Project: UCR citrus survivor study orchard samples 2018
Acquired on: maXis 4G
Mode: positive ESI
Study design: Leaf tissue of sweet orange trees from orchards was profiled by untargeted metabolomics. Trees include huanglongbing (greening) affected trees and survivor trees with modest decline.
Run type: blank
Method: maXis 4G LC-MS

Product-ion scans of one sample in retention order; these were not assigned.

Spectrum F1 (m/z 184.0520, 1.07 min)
141.9586	100;
159.9724	85;
97.9673	66;
113.9640	42;
161.0376	35;
170.0398	32;
143.0240	25;
152.0297	17;
155.0692	17;
164.0385	17;
89.9372	15;
116.9399	13;
131.9740	13;
161.9667	12;
160.9767	11;
150.0310	10;
141.0709	9;
142.0455	8

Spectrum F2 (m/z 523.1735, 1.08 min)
265.0834	100;
281.0776	60;
267.0981	56;
259.0964	20;
266.0866	19;
411.1331	14;
299.0904	12;
282.0842	10;
245.1165	10;
229.0898	8;
311.0710	8;
371.1095	7;
405.1232	7;
358.6527	6;
189.0558	6;
410.1350	5;
521.1608	5;
147.1134	5

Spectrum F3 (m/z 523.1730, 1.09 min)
265.0832	100;
281.0781	52;
267.0980	50;
259.0967	16;
266.0821	12;
299.0873	10;
315.1079	9;
411.1441	8;
229.0868	8;
189.0519	7;
287.0760	6;
401.1147	6;
260.1041	6;
282.0785	6;
229.0485	5;
261.0984	5;
263.0921	5;
369.1027	5

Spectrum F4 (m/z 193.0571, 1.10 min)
161.0407	100;
143.0261	65;
135.0413	65;
170.0412	58;
133.0450	45;
173.0478	38;
142.0320	36;
128.0607	32;
107.0390	27;
152.0316	27;
164.0439	27;
137.0572	26;
75.9518	25;
148.1169	25;
181.9162	22;
185.0262	22;
106.9613	21;
183.0767	20

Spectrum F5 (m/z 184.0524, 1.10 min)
141.9587	100;
159.9681	52;
170.0401	30;
97.9690	26;
161.0347	22;
134.0190	15;
165.0707	14;
182.0523	12;
143.0238	10;
114.9559	9;
165.0927	9;
139.1127	8;
184.0550	8;
145.0201	7;
178.9851	7;
126.0903	7;
168.0560	7;
111.9459	6

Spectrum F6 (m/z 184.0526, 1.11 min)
159.9690	100;
141.9579	87;
97.9689	44;
161.0344	33;
179.0470	31;
170.0429	29;
113.9656	21;
182.0478	17;
112.9566	14;
160.9731	14;
99.9479	13;
84.9591	12;
131.9708	12;
172.0689	11;
123.0439	10;
143.0247	10;
177.9745	10;
115.0547	9

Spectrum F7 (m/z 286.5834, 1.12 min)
229.0879	100;
275.0739	79;
266.0680	29;
211.0766	27;
257.0682	18;
230.0956	16;
183.0788	16;
268.8805	16;
178.0222	15;
266.2622	14;
145.0915	13;
216.0621	13;
136.0325	12;
175.0378	12;
200.9925	12;
159.0412	12;
256.0314	11;
147.0394	11

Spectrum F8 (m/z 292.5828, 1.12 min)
251.0689	100;
269.0800	17;
252.0713	11;
281.0769	6;
290.0803	5

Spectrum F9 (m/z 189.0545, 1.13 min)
189.0560	100;
131.0478	97;
146.0594	75;
158.9936	65;
147.0530	38;
150.0451	37;
154.0426	35;
159.9692	32;
116.9496	28;
125.9864	28;
156.0547	27;
171.1140	26;
98.9732	25;
178.9781	24;
131.9607	22;
136.9391	22;
89.9397	20;
114.9592	20

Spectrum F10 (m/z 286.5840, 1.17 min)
275.0768	100;
229.0863	85;
266.0677	42;
267.0350	14;
278.0714	13;
257.0692	13;
175.0309	12;
256.1223	11;
248.0576	10;
271.0676	10;
264.0672	9;
221.0690	9;
108.0874	9;
161.0361	8;
214.0493	8;
248.9321	8;
281.0081	8;
115.0307	8

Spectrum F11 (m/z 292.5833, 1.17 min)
251.0688	100;
269.0786	13;
252.0717	12

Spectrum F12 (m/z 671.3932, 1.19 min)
349.1422	100;
345.2420	72;
346.2437	23;
81.0297	20;
243.1718	14;
350.1563	11;
125.0578	10;
327.1594	6;
330.1066	5;
351.1544	5;
347.2523	5;
163.1454	4;
349.0391	4

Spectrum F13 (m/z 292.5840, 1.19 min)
251.0683	100;
269.0775	18;
252.0707	12

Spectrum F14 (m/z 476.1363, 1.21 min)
251.0675	100;
229.0861	41;
269.0782	20;
252.0718	9;
230.0880	8

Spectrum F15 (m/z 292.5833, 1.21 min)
251.0682	100;
269.0789	24;
252.0702	14;
290.0819	4

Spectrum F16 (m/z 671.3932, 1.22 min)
349.1411	100;
345.2401	73;
346.2436	39;
243.1722	24;
350.1457	21;
125.0556	11;
183.0999	8;
81.0295	6;
347.2418	5

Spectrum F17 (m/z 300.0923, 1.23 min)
175.0394	100;
231.1025	68;
147.0421	18;
189.0549	15;
233.1159	14;
196.0559	14;
243.0981	13;
272.0791	13;
185.0583	9;
239.0015	9;
91.0515	9;
229.0945	9;
277.0828	9;
149.1060	8;
163.0795	8;
275.0873	8;
177.0889	8;
187.0403	8

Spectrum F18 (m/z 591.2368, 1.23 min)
349.1398	100;
345.2425	36;
346.2460	18;
331.2286	15;
81.0294	14;
266.0775	14;
350.1465	14;
371.1102	13;
361.2254	13;
125.0578	12;
476.1342	11;
257.0689	11;
265.0830	10;
367.1626	9;
267.1007	9;
275.0762	8;
281.0787	8;
244.1714	8

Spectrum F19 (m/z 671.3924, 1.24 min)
349.1404	100;
345.2392	64;
346.2434	22;
243.1730	20;
350.1423	15;
125.0580	8;
203.1772	7;
81.0320	7;
183.0999	6;
327.1612	5;
343.2278	5;
244.1761	4

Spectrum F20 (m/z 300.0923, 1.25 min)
175.0390	100;
229.0832	22;
231.1023	18;
119.0482	16;
269.1403	13;
218.9934	13;
233.1154	13;
83.0490	11;
296.0793	11;
217.0386	10;
266.0593	10;
147.0417	10;
160.0447	10;
213.0666	10;
285.0471	10;
289.0721	10;
99.1179	9;
253.0521	9

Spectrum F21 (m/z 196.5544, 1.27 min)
170.0395	100;
161.0344	82;
152.0297	63;
193.0592	42;
182.0497	28;
168.0557	17;
143.0253	16;
194.0587	15;
155.0807	14;
179.0394	14;
133.0388	13;
115.0570	10;
125.9664	9;
153.0318	9;
154.9644	9;
141.0694	8;
120.0590	8;
177.0563	8

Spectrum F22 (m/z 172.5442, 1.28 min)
132.0030	100;
170.0426	69;
84.9583	51;
161.0348	51;
150.0116	47;
125.9850	33;
118.0180	25;
128.9374	25;
162.9822	25;
115.0291	23;
151.0099	21;
132.0308	21;
148.0219	21;
154.0861	20;
131.0470	19;
134.0244	19;
149.9398	19;
157.0680	17

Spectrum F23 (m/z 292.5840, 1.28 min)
251.0684	100;
269.0792	17;
252.0758	12;
281.0762	4

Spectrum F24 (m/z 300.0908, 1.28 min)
175.0364	100;
231.1022	31;
176.0378	28;
213.0566	18;
196.0552	12;
229.0786	12;
166.9815	12;
188.0718	12;
213.1044	12;
158.0257	12;
269.0547	11;
258.0747	11;
121.0680	10;
174.9575	10;
181.1213	10;
189.0570	10;
201.0601	10;
230.0868	10

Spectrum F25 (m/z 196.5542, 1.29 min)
161.0343	100;
170.0390	57;
152.0307	50;
179.0440	20;
143.0243	15;
134.0184	15;
106.0218	13;
128.0579	13;
182.0512	10;
173.0410	9;
151.0711	8;
179.0694	8;
84.9423	8;
126.0073	8;
147.0331	8;
155.0680	8;
163.0289	8;
81.0325	7

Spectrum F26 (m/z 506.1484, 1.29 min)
281.0791	100;
259.0962	69;
251.0679	37;
229.0860	23;
260.0997	17;
299.0883	14;
282.0805	11;
269.0790	8;
230.0926	5;
229.0471	5

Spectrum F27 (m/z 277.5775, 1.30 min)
266.0684	100;
275.0743	90;
259.0990	59;
260.0962	25;
265.0497	24;
248.0653	23;
229.0856	18;
173.0583	17;
229.0510	16;
257.2733	15;
161.0348	15;
175.0386	15;
133.0883	14;
197.0611	14;
111.1167	13;
178.9690	13;
160.0278	12;
273.0757	12

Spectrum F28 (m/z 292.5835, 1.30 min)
251.0685	100;
269.0793	18;
252.0726	16;
290.0771	6;
277.0748	4

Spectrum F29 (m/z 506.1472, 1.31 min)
281.0790	100;
259.0966	66;
251.0688	40;
229.0853	22;
299.0899	18;
260.0984	11;
282.0839	10;
269.0791	6;
230.0910	4

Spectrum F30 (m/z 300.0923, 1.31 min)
175.0394	100;
231.1035	37;
229.0885	30;
281.1010	17;
147.0432	15;
163.0741	13;
213.0586	13;
244.1246	13;
281.0733	11;
160.0542	11;
275.0445	11;
197.0577	10;
128.0622	10;
181.1243	10;
135.0782	9;
211.0722	9;
214.1230	9;
177.0359	9

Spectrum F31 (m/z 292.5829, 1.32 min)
251.0686	100;
269.0784	16;
252.0705	16;
290.0786	6

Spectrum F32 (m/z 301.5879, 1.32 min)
290.0783	100;
281.0779	53;
259.1025	31;
229.0838	30;
176.0462	21;
269.1314	17;
187.0369	14;
96.0163	13;
282.0645	13;
237.1189	13;
84.9605	12;
213.0531	12;
216.0345	11;
284.0886	11;
234.0406	11;
233.1020	11;
237.8214	11;
81.0698	10

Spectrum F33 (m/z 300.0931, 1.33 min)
175.0382	100;
231.0975	62;
187.0387	26;
230.0910	25;
189.0564	21;
176.0413	21;
147.0445	20;
281.0745	20;
229.0531	19;
232.1015	16;
287.0682	16;
213.0515	16;
241.1426	15;
256.0507	13;
81.0755	13;
285.0438	12;
163.0749	12;
298.0450	12

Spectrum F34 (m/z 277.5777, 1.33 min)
259.0990	100;
266.0681	91;
265.0588	46;
260.0964	40;
275.0761	35;
265.0869	28;
274.0537	28;
237.0441	26;
116.0800	24;
267.7369	24;
211.0841	23;
213.0536	22;
271.0410	22;
274.0896	21;
261.0899	19;
193.0515	16;
97.0661	15;
159.0424	15

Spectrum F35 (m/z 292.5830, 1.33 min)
251.0674	100;
269.0778	19;
252.0688	14;
253.0690	5

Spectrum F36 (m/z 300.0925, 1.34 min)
175.0395	100;
231.1027	47;
229.0856	13;
189.0339	12;
223.1856	11;
232.1098	10;
239.2402	9;
227.1274	8;
287.9248	8;
290.0803	8;
253.0441	8;
215.0721	8;
266.0716	8;
147.0411	7;
268.0554	7;
163.0763	7;
225.2185	7;
274.0824	7

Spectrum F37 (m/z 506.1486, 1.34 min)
281.0776	100;
259.0971	59;
251.0676	36;
229.0858	21;
299.0891	15;
282.0820	11;
260.1008	6;
269.0762	6

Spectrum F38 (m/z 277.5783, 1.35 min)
266.0711	100;
259.0975	94;
275.0770	76;
229.0899	45;
152.0594	37;
229.0449	34;
265.0506	34;
267.0774	30;
265.2036	27;
188.0451	25;
152.0285	23;
257.0786	22;
263.0312	22;
147.0702	22;
204.9386	20;
187.0350	20;
251.0769	20;
143.0287	19

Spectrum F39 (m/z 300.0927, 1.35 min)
175.0376	100;
231.1065	52;
213.0553	22;
257.2472	22;
281.0782	18;
287.2237	18;
139.0077	17;
234.0655	15;
280.0549	15;
287.0753	14;
232.1068	14;
297.0794	13;
95.0120	12;
181.0628	12;
147.1200	12;
216.9584	12;
261.0595	11;
298.0086	11

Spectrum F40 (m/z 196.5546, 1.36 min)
170.0419	100;
161.0361	93;
152.0311	81;
193.0586	52;
143.0233	40;
179.0444	24;
173.0441	17;
134.0161	16;
182.0540	15;
157.0658	8;
106.9939	8;
191.0543	8;
185.0450	8;
182.0153	8;
117.0071	7;
175.9550	7;
143.0870	7;
179.9877	7

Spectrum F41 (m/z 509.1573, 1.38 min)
281.0788	100;
251.0684	38;
282.0815	19;
299.0888	19;
269.0792	9;
252.0714	6

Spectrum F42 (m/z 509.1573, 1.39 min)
281.0787	100;
251.0680	40;
282.0817	17;
299.0900	16;
269.0815	8;
252.0712	6

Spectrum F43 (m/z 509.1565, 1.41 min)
281.0784	100;
251.0679	51;
282.0817	17;
299.0876	16;
269.0815	8;
252.0697	6

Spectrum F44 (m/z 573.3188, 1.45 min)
349.1412	100;
345.2407	98;
243.1736	41;
346.2471	29;
81.0295	27;
125.0556	18;
327.1565	18;
350.1414	9;
183.0985	8;
349.0588	7;
163.1450	7;
259.0950	6;
343.2283	6;
244.1776	6;
361.0577	5;
229.0866	5;
251.0716	5;
107.0859	4

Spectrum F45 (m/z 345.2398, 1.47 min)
81.0311	100;
125.0565	94;
243.1699	79;
345.2423	57;
261.1807	23;
244.1743	21;
107.0853	17;
203.1807	15;
147.1149	14;
109.1001	12;
143.0672	12;
239.0692	11;
81.0680	10;
284.1955	10;
163.1466	9;
126.0622	9;
164.1540	8;
213.0544	8

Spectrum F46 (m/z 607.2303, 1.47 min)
349.1410	100;
350.1422	23;
346.2448	12;
345.2392	11;
491.1416	7;
386.1059	6;
243.1720	6

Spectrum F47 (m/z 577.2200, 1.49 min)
349.1415	100;
350.1440	24;
346.2443	15;
345.2399	9;
125.0575	5;
347.2539	4

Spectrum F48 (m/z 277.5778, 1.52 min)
275.0771	100;
266.0718	69;
259.0981	68;
267.0317	37;
201.0528	32;
257.0621	31;
229.0860	27;
243.0681	27;
187.0357	27;
173.0601	24;
168.9785	23;
220.1387	19;
114.0124	18;
196.0560	18;
85.1016	17;
253.0150	17;
274.0867	17;
274.0549	17

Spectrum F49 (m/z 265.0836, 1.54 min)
265.0858	100;
200.0614	24;
177.0481	18;
107.0819	16;
218.0788	14;
242.0846	13;
146.1069	10;
159.0302	10;
173.0665	10;
197.0829	10;
248.0616	9;
210.0747	9;
197.1168	9;
239.9413	9;
134.0587	8;
222.0807	7;
113.0544	7;
201.0205	7

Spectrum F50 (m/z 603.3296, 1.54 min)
349.1419	100;
345.2408	75;
243.1732	28;
346.2439	19;
81.0310	18;
350.1454	18;
125.0567	13;
327.1595	13;
386.1112	10;
281.0787	8;
244.1772	6;
282.0822	5

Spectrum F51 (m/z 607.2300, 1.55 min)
349.1412	100;
350.1447	21;
346.2433	12;
345.2407	11;
281.0787	8;
243.1716	8;
386.1143	6;
491.1445	5;
125.0568	5;
351.1497	5;
81.0306	4

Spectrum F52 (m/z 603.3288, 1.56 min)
349.1407	100;
345.2397	83;
243.1711	25;
346.2419	23;
327.1580	21;
81.0300	13;
125.0580	13;
350.1463	12;
281.0808	11;
259.0963	7;
491.1442	6;
244.1726	5;
183.1005	4

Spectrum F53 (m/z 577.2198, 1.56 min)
349.1414	100;
350.1455	29;
346.2440	17;
345.2383	9;
351.1473	6;
125.0562	6;
321.1443	5

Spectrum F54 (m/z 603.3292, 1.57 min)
349.1412	100;
345.2411	94;
346.2435	24;
243.1721	21;
81.0311	20;
125.0561	19;
327.1587	15;
281.0797	14;
350.1430	12;
183.1006	9;
491.1442	7;
386.1080	6;
259.0939	5;
244.1758	5

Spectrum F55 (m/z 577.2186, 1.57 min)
349.1411	100;
350.1440	24;
345.2389	12;
346.2418	10;
244.1742	5

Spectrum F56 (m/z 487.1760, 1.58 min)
259.0961	100;
229.0857	19;
260.0991	18;
229.0496	10;
227.0688	7;
243.1013	4

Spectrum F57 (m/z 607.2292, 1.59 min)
349.1413	100;
350.1453	21;
346.2419	14;
345.2415	10;
281.0795	8;
386.1076	7;
81.0314	6;
491.1424	5

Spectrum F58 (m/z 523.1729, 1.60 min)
265.0833	100;
281.0794	43;
267.0987	38;
266.0897	19;
299.0956	8;
371.1050	8;
259.0921	7;
405.1205	6;
282.0787	6;
411.1332	5;
521.1321	5;
245.1100	4;
248.0687	4;
229.0454	4;
244.0735	4;
298.1093	4

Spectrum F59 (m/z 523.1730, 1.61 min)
265.0825	100;
267.0981	59;
281.0806	52;
266.0912	18;
259.0999	16;
411.1201	11;
268.1034	10;
283.0896	10;
405.1212	10;
521.1305	10;
299.0915	9;
315.1060	9;
282.0782	8;
229.0853	8;
507.4891	7;
384.6694	6;
401.1226	6;
296.1065	6

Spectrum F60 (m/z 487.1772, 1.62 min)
259.0970	100;
229.0857	25;
260.1010	24;
243.1008	5;
229.0495	5;
386.1070	5

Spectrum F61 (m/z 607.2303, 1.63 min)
349.1410	100;
350.1462	24;
346.2437	13;
345.2378	13;
281.0810	6;
81.0302	5;
244.1755	4

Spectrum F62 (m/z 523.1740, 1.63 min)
265.0834	100;
281.0805	57;
267.0977	28;
266.0905	21;
259.0980	17;
411.1387	14;
306.0997	12;
268.1027	12;
229.0883	11;
405.1139	9;
299.0859	8;
521.1404	7;
315.1060	7;
119.0833	6;
401.1084	6;
269.2227	6;
282.0845	6;
183.0831	6

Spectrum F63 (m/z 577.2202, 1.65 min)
349.1425	100;
350.1441	27;
346.2423	11;
345.2380	11;
243.1714	6;
351.1475	5

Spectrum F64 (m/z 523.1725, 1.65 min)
265.0834	100;
281.0784	86;
267.0994	49;
266.0875	29;
282.0783	19;
299.0870	14;
311.0644	12;
285.1082	10;
371.1047	10;
401.1175	9;
453.9497	8;
521.1296	7;
498.4807	7;
369.0981	7;
416.1196	7;
245.1212	7;
507.4939	7;
229.0439	6

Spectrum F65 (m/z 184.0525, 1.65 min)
170.0407	100;
182.0522	80;
161.0345	79;
141.9606	61;
159.9707	59;
97.9690	58;
152.0329	39;
179.0427	34;
134.0182	28;
131.0470	26;
155.0406	23;
159.0338	23;
178.0550	22;
138.0420	21;
88.9315	20;
123.0874	20;
130.9679	19;
133.0477	18

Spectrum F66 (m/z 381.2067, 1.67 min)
313.1446	100;
371.1038	44;
257.0773	40;
314.1459	29;
229.0833	20;
271.0959	12;
165.0684	11;
266.0790	10;
381.2077	9;
343.0569	8;
173.0566	8;
213.0513	7;
266.0529	7;
294.1308	7;
175.0403	7;
361.0599	7;
249.0958	7;
333.0661	7

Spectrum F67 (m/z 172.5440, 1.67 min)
132.0047	100;
170.0395	88;
150.0153	66;
164.0421	37;
122.0172	33;
129.0673	31;
145.0665	30;
151.0236	30;
168.0593	28;
119.0493	24;
125.0053	21;
165.0557	20;
84.9596	19;
116.0564	19;
162.0008	19;
128.0637	18;
155.9758	12

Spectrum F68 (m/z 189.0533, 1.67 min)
185.0521	100;
177.0414	83;
124.1141	72;
130.0649	68;
103.0549	65;
145.0668	57;
175.0640	53;
144.9849	48;
161.0621	48;
105.0664	45;
144.0911	43;
128.9834	38;
131.0521	37;
97.9918	35;
147.0666	32

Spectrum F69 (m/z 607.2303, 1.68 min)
349.1408	100;
350.1447	28;
345.2394	12;
346.2423	11;
281.0777	9;
125.0571	5;
81.0314	4;
244.1785	4;
491.1489	4;
386.1055	4

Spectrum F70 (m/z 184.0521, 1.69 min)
141.9575	100;
159.9708	80;
170.0395	77;
152.0314	71;
161.0352	57;
113.9637	57;
173.0473	52;
97.9676	51;
182.0544	51;
179.0440	45;
155.0769	37;
95.0872	34;
161.9743	27;
145.0261	26;
172.9898	26;
143.0264	22;
112.9574	22;
130.9936	21

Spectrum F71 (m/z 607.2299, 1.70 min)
349.1424	100;
350.1447	28;
346.2428	18;
345.2408	14;
281.0791	10;
125.0560	6;
491.1424	5;
386.1067	5;
81.0316	4

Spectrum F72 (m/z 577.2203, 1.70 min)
349.1411	100;
350.1447	25;
346.2432	11;
345.2393	9;
251.0721	5;
81.0304	5;
347.2523	4;
243.1704	4

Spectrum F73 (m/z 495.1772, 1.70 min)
265.0841	100;
267.0993	48;
251.0659	27;
266.0896	14;
229.0883	6;
268.1011	6;
380.1130	4

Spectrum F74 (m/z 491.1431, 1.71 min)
265.0828	100;
260.1003	59;
259.0962	43;
386.1078	36;
267.1015	17;
229.0872	14;
251.0697	11;
243.1030	10;
189.0570	9;
266.0883	9;
230.0926	9;
395.1174	8;
261.1003	8;
245.1145	7;
229.0517	7;
231.0973	6;
377.1176	6;
378.1053	5
